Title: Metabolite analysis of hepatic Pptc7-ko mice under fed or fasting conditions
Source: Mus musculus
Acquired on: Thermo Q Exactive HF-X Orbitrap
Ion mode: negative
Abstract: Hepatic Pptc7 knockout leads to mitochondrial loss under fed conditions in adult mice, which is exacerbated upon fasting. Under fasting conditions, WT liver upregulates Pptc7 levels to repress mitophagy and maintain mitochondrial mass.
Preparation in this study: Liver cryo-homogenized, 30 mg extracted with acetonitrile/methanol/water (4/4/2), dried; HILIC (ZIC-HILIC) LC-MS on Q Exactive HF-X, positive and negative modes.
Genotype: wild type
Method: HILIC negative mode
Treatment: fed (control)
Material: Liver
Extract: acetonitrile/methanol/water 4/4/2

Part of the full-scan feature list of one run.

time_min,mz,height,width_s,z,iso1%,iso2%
19.95,154.9641,6.2e5,5,-,-,-
19.97,88.0393,1.2e6,33,-,-,-
20.07,140.9853,1.1e6,7,-,-,-
20.07,120.0373,7.3e5,5,-,-,-
20.11,88.9870,1.1e6,10,-,-,-
20.14,134.0462,1.9e6,9,-,-,-
20.16,120.0373,6.9e5,10,-,-,-
20.16,101.0234,1.4e6,11,-,-,-
20.20,140.9853,1.1e6,6,-,-,-
20.22,95.9791,1.2e6,20,-,-,-
20.26,155.0374,6.8e5,12,-,-,-
20.27,172.9992,4.9e5,14,-,-,-
20.28,155.0354,7.4e5,7,-,-,-
20.32,172.8100,1.7e6,60,-,-,-
20.32,140.9076,1.3e6,24,-,-,-
20.32,88.9870,1.2e6,13,-,-,-
20.32,232.6944,8.8e5,24,-,-,-
20.32,233.1513,5.2e5,13,-,-,-
20.34,154.9650,6.5e5,6,-,-,-
20.36,120.0373,7.6e5,5,-,-,-
20.38,134.0463,2.8e6,12,-,-,-
20.41,136.9902,2.0e6,27,-,-,-
20.42,76.9689,7.7e5,30,-,-,-
20.44,154.9669,6.8e5,10,-,-,-
20.49,154.9640,6.6e5,3,-,-,-
20.50,88.9870,1.2e6,5,-,-,-
20.51,120.0373,7.7e5,9,-,-,-
20.53,140.9077,1.1e6,6,-,-,-
20.53,172.9989,4.8e5,25,-,-,-
20.55,88.0393,1.0e6,2,-,-,-
20.55,87.0077,5.9e5,238,-,-,-
20.56,99.0055,8.1e5,3,-,-,-
20.57,95.9791,1.3e6,63,-,-,-
20.61,88.9870,1.3e6,7,-,-,-
20.68,154.8760,2.4e6,60,-,-,-
20.68,155.1241,1.5e6,20,-,-,-
20.68,140.9077,1.3e6,18,-,-,-
20.68,173.1024,9.1e5,20,-,-,-
20.68,141.1229,8.0e5,20,-,-,-
20.68,146.8497,5.6e5,60,-,-,-
20.70,154.9641,6.4e5,11,-,-,-
20.71,130.9563,7.7e5,59,-,-,-
20.73,120.0373,6.9e5,2,-,-,-
20.74,112.0506,7.2e5,26,-,-,-
20.75,88.0394,1.4e6,18,-,-,-
20.77,101.0234,1.5e6,66,-,-,-
20.77,166.0170,6.1e5,15,-,-,-
20.78,134.0463,3.4e6,22,-,-,-
20.78,124.0394,5.2e5,75,-,-,-
20.81,120.0373,7.9e5,8,-,-,-
20.85,103.0390,7.7e5,228,-,-,-
20.85,75.0077,5.4e5,16,-,-,-
20.86,96.9686,5.7e5,19,-,-,-
20.88,136.9902,2.1e6,17,-,-,-
20.88,140.9853,1.2e6,16,-,-,-
20.88,154.9657,7.0e5,14,-,-,-
20.92,120.0373,7.1e5,7,-,-,-
20.93,154.9675,5.4e5,3,-,-,-
20.94,155.0358,6.8e5,19,-,-,-
21.00,155.1241,1.2e6,8,-,-,-
21.01,114.9352,6.0e5,9,-,-,-
21.06,155.1282,1.1e6,20,-,-,-
21.06,141.1265,6.9e5,20,-,-,-
21.08,84.9501,1.0e6,2,-,-,-
21.08,154.9670,5.8e5,7,-,-,-
21.12,76.9689,8.5e5,31,-,-,-
21.12,120.0373,8.0e5,8,-,-,-
21.14,114.9353,1.0e6,9,-,-,-
21.15,154.9652,5.8e5,9,-,-,-
21.16,84.9501,1.2e6,4,-,-,-
21.16,103.0390,7.8e5,27,-,-,-
21.20,140.9854,1.0e6,4,-,-,-
21.20,114.9353,9.4e5,3,-,-,-
21.23,76.9690,6.9e5,11,-,-,-
21.27,84.9501,1.4e6,12,-,-,-
21.27,114.9353,1.0e6,4,-,-,-
21.31,101.0234,1.3e6,3,1,5,-
21.32,116.0244,1.2e6,39,-,-,-
21.32,120.0373,6.9e5,16,-,-,-
21.32,169.9280,5.7e5,65,-,-,-
21.35,114.9353,9.8e5,4,-,-,-
21.36,154.9665,4.9e5,6,-,-,-
21.37,114.9353,1.0e6,3,-,-,-
21.38,101.0234,1.3e6,8,-,-,-
21.41,116.0244,1.3e6,4,-,-,-
21.41,128.0344,1.2e6,30,-,-,-
21.41,76.9689,6.0e5,6,-,-,-
21.42,88.0394,8.9e5,10,-,-,-
21.44,84.9501,1.2e6,7,-,-,-
21.44,114.9353,1.1e6,3,-,-,-
21.44,123.9011,7.9e5,31,-,-,-
21.45,154.8758,1.1e6,11,-,-,-
21.45,146.8495,6.2e5,11,-,-,-
21.48,114.9353,1.2e6,3,-,-,-
21.48,123.9011,8.4e5,21,-,-,-
21.48,120.0373,7.0e5,11,-,-,-
21.50,101.0234,1.2e6,7,-,-,-
21.50,76.9690,5.8e5,9,-,-,-
21.51,124.0006,1.2e6,29,-,-,-
21.52,114.9353,1.2e6,5,-,-,-
21.52,155.1243,7.4e5,9,-,-,-
21.52,141.1232,6.0e5,9,-,-,-
21.54,112.0506,7.4e5,7,1,6,-
21.60,101.0234,1.1e6,12,-,-,-
21.60,112.0506,7.3e5,4,-,-,-
21.61,114.9353,1.1e6,14,-,-,-
21.63,167.9309,1.5e6,72,-,-,-
21.69,120.0373,5.9e5,4,-,-,-
21.70,140.9077,7.6e5,4,-,-,-
21.74,120.0373,4.8e5,3,-,-,-
21.75,91.0291,1.2e6,167,-,-,-
21.77,154.8758,8.9e5,18,-,-,-
21.77,140.9074,6.8e5,14,-,-,-
21.77,96.0081,5.8e5,20,-,-,-
21.78,141.1230,4.8e5,22,-,-,-
21.80,120.0373,5.3e5,6,-,-,-
21.84,140.9853,5.0e5,4,-,-,-
21.88,114.9353,9.3e5,6,-,-,-
21.88,101.0598,5.8e5,30,-,-,-
21.89,112.0506,9.5e5,17,-,-,-
21.89,96.0081,6.5e5,10,-,-,-
21.91,140.9855,5.2e5,7,-,-,-
21.95,126.9041,5.8e5,49,-,-,-
21.96,98.9480,1.4e6,12,-,-,-
21.96,197.9625,1.0e6,14,-,-,-
21.96,112.0506,9.3e5,4,1,6,-
21.96,194.9880,5.7e5,15,-,-,-
22.01,116.0244,1.7e6,69,-,-,-
22.01,146.8497,6.2e5,5,-,-,-
22.02,114.9352,8.2e5,4,-,-,-
22.03,91.0291,1.4e6,23,-,-,-
22.04,158.9109,6.3e5,77,-,-,-
22.06,147.0790,5.3e5,43,-,-,-
22.07,119.9460,1.0e6,19,-,-,-
22.07,101.0234,9.3e5,66,-,-,-
22.07,317.9019,8.1e5,6,-,-,-
22.10,208.9340,4.4e6,12,-,-,-
22.10,116.9275,3.0e6,3,-,-,-
22.10,84.9501,2.0e6,5,-,-,-
22.10,269.2485,5.6e5,44,-,-,-
22.10,209.9336,5.4e5,9,-,-,-
22.11,508.8126,3.6e6,12,1,35,-
22.11,336.8982,2.3e6,14,1,21,13
22.11,448.8458,2.2e6,12,-,-,-
22.11,130.9563,1.5e6,15,-,-,-
22.11,550.7693,1.5e6,12,1,44,-
22.11,140.9852,7.5e5,13,-,-,-
22.11,288.9088,6.3e5,11,-,-,-
22.11,492.7993,5.6e5,8,-,-,-
22.11,335.9021,5.2e5,16,-,-,-
22.12,274.8796,4.2e6,22,-,-,-
22.12,452.8173,3.9e6,20,1,30,24
22.12,470.8278,3.8e6,23,1,37,-
22.12,412.8245,3.4e6,13,1,33,-
22.12,392.8507,3.1e6,36,-,-,-
22.12,295.8872,2.4e6,21,-,-,-
22.12,434.8063,2.1e6,20,-,-,-
22.12,128.0343,1.9e6,58,-,-,-
22.12,490.8022,1.7e6,13,-,-,-
22.12,210.9311,1.7e6,12,-,-,-
22.12,512.7837,1.3e6,18,-,-,-
22.12,496.8248,1.2e6,28,-,-,-
22.12,632.7722,1.1e6,12,1,42,37
22.12,233.1589,1.1e6,11,-,-,-
22.12,296.8845,1.1e6,19,-,-,-
22.12,354.8543,9.5e5,19,1,21,-
22.12,374.8398,9.5e5,47,-,-,-
22.12,155.9460,9.0e5,30,-,-,-
22.12,450.8343,7.8e5,48,-,-,-
22.12,394.8470,6.6e5,17,-,-,-
22.12,311.2634,6.6e5,11,-,-,-
22.12,277.9273,6.0e5,13,-,-,-
22.12,293.2219,5.3e5,10,-,-,-
22.12,269.2122,5.2e5,58,-,-,-
22.12,135.0191,4.8e5,72,-,-,-
22.13,116.9275,3.7e6,8,-,-,-
22.13,232.6944,2.8e6,12,-,-,-
22.13,310.5473,1.5e6,12,-,-,-
22.13,196.9017,1.5e6,21,-,-,-
22.13,286.9120,1.3e6,13,-,-,-
22.14,174.9539,3.4e6,47,-,-,-
22.14,314.8946,1.3e6,20,-,-,-
22.14,236.9180,9.8e5,23,-,-,-
22.15,313.8976,4.0e6,19,1,10,4
22.15,452.8718,1.2e6,42,-,-,-
22.15,510.8101,1.1e6,8,-,-,-
22.15,214.9135,1.1e6,22,-,-,-
22.15,232.9875,1.1e6,11,-,-,-
22.15,276.9303,9.1e5,20,-,-,-
22.15,235.9279,8.1e5,20,-,-,-
22.15,449.8457,7.4e5,11,-,-,-
22.15,276.8764,6.7e5,21,-,-,-
22.15,374.8621,6.2e5,13,-,-,-
22.15,156.9433,5.8e5,22,-,-,-
22.15,256.8689,5.5e5,16,-,-,-
22.15,132.9534,5.0e5,17,-,-,-
22.16,414.8215,7.7e5,12,-,-,-
22.16,174.9609,7.7e5,29,-,-,-
22.16,371.9224,5.5e5,15,-,-,-
22.16,513.7832,5.1e5,16,-,-,-
22.17,136.9903,2.2e6,37,-,-,-
22.17,472.8249,1.0e6,19,1,36,19
22.17,275.8793,9.6e5,19,-,-,-
22.17,590.7601,7.0e5,11,1,47,-
22.17,491.8015,6.8e5,11,-,-,-
22.17,628.7463,6.2e5,13,-,-,-
22.17,435.8060,6.0e5,14,-,-,-
22.17,433.8319,6.0e5,13,-,-,-
22.17,136.9350,5.4e5,23,-,-,-
22.18,84.9501,2.9e6,5,-,-,-
22.18,91.0291,9.5e5,4,-,-,-
22.19,275.9302,4.4e6,23,-,-,-
22.19,124.0006,1.9e6,39,-,-,-
22.19,76.9689,1.2e6,16,-,-,-
22.20,199.1698,1.4e6,56,-,-,-
22.20,278.9301,8.7e5,16,-,-,-
22.20,393.8502,8.2e5,28,-,-,-
22.20,486.8019,6.7e5,20,-,-,-
22.20,333.8836,4.8e5,57,-,-,-
22.21,154.8760,1.4e6,13,-,-,-
22.21,292.5672,1.2e6,12,-,-,-
22.22,84.9501,3.0e6,2,-,-,-
22.22,233.1515,1.7e6,19,-,-,-
22.22,311.2521,9.5e5,19,-,-,-
22.22,155.1242,9.4e5,20,-,-,-
22.22,293.2117,7.5e5,19,-,-,-
22.22,145.0610,5.4e5,38,-,-,-
22.23,137.9855,1.1e6,45,-,-,-
22.23,166.0171,9.3e5,27,-,-,-
22.23,279.2326,6.5e5,63,-,-,-
22.24,351.2207,2.1e6,39,-,-,-
22.24,530.7941,5.8e5,16,-,-,-
22.24,311.0028,5.7e5,4,-,-,-
22.25,495.8278,1.8e6,23,-,-,-
22.25,91.0291,9.7e5,5,-,-,-
22.25,241.2170,5.6e5,22,-,-,-
22.26,157.1225,7.7e5,54,-,-,-
22.26,457.2294,6.4e5,21,-,-,-
22.26,171.1383,5.4e5,43,-,-,-
22.28,84.9501,3.0e6,4,-,-,-
22.28,155.0363,4.9e5,20,-,-,-
22.29,88.0394,8.6e5,80,-,-,-
22.29,83.0240,5.6e5,55,-,-,-
22.30,101.0598,1.5e6,18,-,-,-
22.30,171.1019,6.5e5,64,-,-,-
22.30,129.0911,6.2e5,47,-,-,-
22.31,124.0064,2.4e6,30,-,-,-
22.31,154.9659,5.1e5,30,-,-,-
22.32,284.2675,3.0e6,51,-,-,-
22.32,87.0077,9.6e5,54,-,-,-
22.33,93.0084,1.3e6,34,-,-,-
22.33,485.2825,9.1e5,45,1,35,-
22.33,227.2014,8.7e5,48,-,-,-
22.33,143.1068,4.9e5,53,-,-,-
22.34,76.9689,9.3e5,8,-,-,-
22.34,253.2172,5.2e5,50,-,-,-
22.35,232.9877,7.5e5,7,-,-,-
22.36,160.9106,6.3e5,77,-,-,-
22.36,75.0077,5.9e5,57,-,-,-
22.36,129.0547,5.8e5,28,-,-,-
22.36,489.2774,5.2e5,39,-,-,-
22.37,392.9052,2.5e6,58,-,-,-
22.37,135.9701,2.3e6,41,-,-,-
22.37,379.2521,1.6e6,39,-,-,-
22.37,281.2484,1.6e6,51,-,-,-
22.37,429.1979,7.9e5,26,-,-,-
22.37,157.0861,4.8e5,38,-,-,-
22.44,248.9730,1.5e6,58,-,-,-
22.45,73.0284,3.4e6,47,1,4,-
22.47,208.0723,5.2e5,49,-,-,-
22.48,134.0463,1.5e6,7,-,-,-
22.51,93.0084,1.2e6,3,-,-,-
22.54,111.0190,5.3e5,141,-,-,-
22.58,84.9502,3.4e6,44,-,-,-
22.58,128.0344,1.7e6,35,-,-,-
22.59,124.0007,3.3e6,22,1,5,-
22.59,73.0284,3.2e6,9,-,-,-
22.59,135.9701,2.4e6,12,-,-,-
22.59,134.0463,1.5e6,16,-,-,-
22.59,93.0084,1.5e6,8,-,-,-
22.59,85.0033,1.3e6,37,-,-,-
22.59,91.0291,1.1e6,5,-,-,-
22.59,376.8904,9.7e5,57,-,-,-
22.60,332.8838,2.1e6,57,-,-,-
22.60,162.9816,1.6e6,68,-,-,-
22.60,117.9277,4.8e5,47,-,-,-
22.61,91.0291,9.0e5,4,-,-,-
22.68,136.9903,1.7e6,21,-,-,-
22.71,73.0284,2.6e6,17,1,5,-
22.71,93.0084,1.5e6,12,-,-,-
22.74,116.9275,4.0e6,44,-,-,-
22.74,124.0006,3.2e6,10,-,-,-
22.74,116.9335,1.2e6,40,-,-,-
22.74,91.0291,1.1e6,6,-,-,-
22.75,116.0244,1.4e6,2,-,-,-
22.76,594.7871,9.3e5,57,-,-,-
22.79,116.0244,1.5e6,5,-,-,-
22.80,365.2670,8.3e5,44,-,-,-
22.81,375.8939,1.7e6,57,-,-,-
22.81,516.8099,1.2e6,36,1,34,-
22.81,337.2359,1.2e6,44,-,-,-
22.81,456.8431,9.4e5,32,1,28,-
22.81,217.0025,6.1e5,24,-,-,-
22.81,475.8534,5.3e5,32,-,-,-
22.81,314.8732,2.0e6,57,-,-,-
22.81,232.6942,9.5e5,11,-,-,-
22.81,336.9635,5.3e5,14,-,-,-
22.82,140.9075,8.6e5,14,-,-,-
22.82,146.8496,8.3e5,13,-,-,-
22.82,154.8758,7.8e5,14,-,-,-
22.86,317.9020,5.7e5,16,-,-,-
22.87,124.0006,3.5e6,14,-,-,-
22.87,134.0462,1.4e6,2,-,-,-
22.87,85.0033,1.3e6,6,-,-,-
22.87,147.9621,5.0e5,36,-,-,-
22.88,116.0244,1.4e6,4,-,-,-
22.89,91.0291,1.0e6,6,-,-,-
22.89,233.1518,6.5e5,8,-,-,-
22.89,141.1230,6.5e5,13,-,-,-
22.89,147.0789,6.0e5,12,-,-,-
22.89,155.1242,5.4e5,14,-,-,-
22.91,223.0196,3.3e6,36,1,8,-
22.91,414.8869,1.9e6,32,-,-,-
22.91,336.9096,1.5e6,31,-,-,-
22.91,396.8762,8.1e5,21,-,-,-
22.91,209.9485,5.7e5,13,-,-,-
22.93,93.0084,1.3e6,9,-,-,-
22.93,68.0131,9.4e5,86,-,-,-
22.93,116.9715,7.1e5,37,-,-,-
22.93,102.0186,5.7e5,35,-,-,-
22.93,159.9645,5.2e5,33,-,-,-
22.94,134.0463,1.3e6,6,-,-,-
22.94,148.9693,8.1e5,41,-,-,-
22.95,254.9608,3.2e6,34,-,-,-
22.95,305.0229,2.3e6,28,1,10,-
22.95,135.9701,2.1e6,13,-,-,-
22.95,474.8537,1.9e6,33,-,-,-
22.95,396.9306,1.4e6,28,1,19,15
22.95,116.9335,1.2e6,9,-,-,-
22.95,91.0291,1.1e6,5,-,-,-
22.95,316.9237,9.5e5,58,1,11,-
22.95,119.9460,9.0e5,39,-,-,-
22.95,387.0261,6.4e5,14,-,-,-
22.95,654.8080,6.0e5,16,-,-,-
22.95,140.9853,5.8e5,21,-,-,-
22.95,330.9017,5.5e5,35,-,-,-
22.95,374.9483,5.1e5,47,-,-,-
22.95,418.9132,5.1e5,13,1,27,-
22.95,276.9426,5.1e5,13,-,-,-
22.96,114.9353,2.5e6,51,-,-,-
22.96,244.8968,1.2e6,12,-,-,-
22.96,254.9063,1.1e6,57,-,-,-
22.96,162.9391,1.1e6,49,-,-,-
22.96,534.8205,8.6e5,42,-,-,-
22.96,231.9431,6.3e5,29,-,-,-
22.96,171.0267,5.2e5,15,-,-,-
22.97,123.9011,9.4e5,15,-,-,-
22.97,174.0012,5.8e5,13,-,-,-
